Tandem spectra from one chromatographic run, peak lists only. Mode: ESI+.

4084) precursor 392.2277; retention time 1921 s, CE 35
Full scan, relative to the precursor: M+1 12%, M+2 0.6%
126.9768; 2
143.0151; 5
150.9717; 10
167.9200; 15
185.9477; 6
214.0319; 100
232.0658; 83
238.0281; 5
247.1226; 8
256.0752; 3
328.2381; 4
331.0443; 2
358.2797; 7
376.1623; 13

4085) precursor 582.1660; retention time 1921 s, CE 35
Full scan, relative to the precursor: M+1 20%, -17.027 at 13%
188.9830; 19
207.0727; 35
231.0392; 35
249.0865; 100
335.1532; 12
352.9888; 92
389.0858; 55
405.2114; 21
407.1873; 9
425.0299; 10
442.0394; 23
493.2310; 11
563.2572; 12
564.2704; 14

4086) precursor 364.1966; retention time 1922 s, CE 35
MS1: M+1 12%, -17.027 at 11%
120.9809; 10
124.9663; 11
139.1617; 35
167.0920; 84
185.0389; 100
199.9762; 9
259.0165; 11
288.0529; 11
309.9785; 7
319.3272; 9
328.2850; 10
346.1406; 94
347.1918; 10
355.2352; 13

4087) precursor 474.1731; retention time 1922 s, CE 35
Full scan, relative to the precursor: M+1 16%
327.1660; 100
328.2368; 56
345.1688; 27
346.2085; 12
430.3387; 2
456.2475; 18
457.2465; 13

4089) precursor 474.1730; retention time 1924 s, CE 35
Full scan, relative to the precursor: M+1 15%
327.1530; 100
345.1236; 26
428.1508; 1
430.3562; 1
456.2548; 19

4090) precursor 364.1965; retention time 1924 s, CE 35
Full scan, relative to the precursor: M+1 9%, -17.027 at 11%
120.9014; 18
131.0247; 8
139.1606; 11
149.1315; 9
167.0775; 100
185.0150; 72
229.1154; 9
332.7387; 9
337.1018; 7
340.9473; 9
346.1305; 72
347.1633; 20
354.9552; 16
355.9749; 18

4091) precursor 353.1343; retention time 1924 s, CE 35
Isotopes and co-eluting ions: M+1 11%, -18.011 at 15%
164.0271; 1
178.9511; 1
182.0670; 5
224.0961; 2
231.2196; 1
249.2396; 2
335.2002; 100
336.2338; 15

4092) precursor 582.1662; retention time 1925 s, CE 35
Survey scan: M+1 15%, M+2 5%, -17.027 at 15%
189.0564; 26
207.0064; 33
231.0070; 41
249.0947; 69
287.1282; 21
353.0303; 93
388.8946; 55
405.0712; 25
406.0527; 23
407.1069; 28
450.3624; 25
515.2819; 23
563.3282; 100
564.3475; 55

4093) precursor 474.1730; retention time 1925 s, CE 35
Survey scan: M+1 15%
327.1644; 100
328.2632; 54
345.1613; 28
346.2258; 13
429.1855; 1
431.3661; 2
456.2844; 24
457.3038; 17

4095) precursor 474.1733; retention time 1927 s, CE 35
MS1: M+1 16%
327.1538; 100
345.2223; 25
456.2161; 18

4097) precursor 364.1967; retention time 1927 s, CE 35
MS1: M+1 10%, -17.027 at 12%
139.0445; 18
167.0825; 68
185.0117; 100
234.0012; 8
290.6924; 14
300.8139; 8
318.3778; 7
324.3503; 11
328.0580; 17
328.8197; 9
340.7902; 12
343.6956; 11
346.2685; 63
354.9607; 17

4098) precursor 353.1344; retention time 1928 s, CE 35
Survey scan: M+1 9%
178.9980; 2
182.0226; 2
223.9763; 6
335.1395; 100
336.1212; 16

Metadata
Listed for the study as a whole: Petroselinum crispum, blank sample
Mass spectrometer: LTQ-FT (Thermo Fisher Scientific)
Sample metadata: treatment: cultivation shelf grown, 34S labeled; cultivar: Paramount; organism: Petroselinum crispum
Dataset: LC-MS analysis of parsley
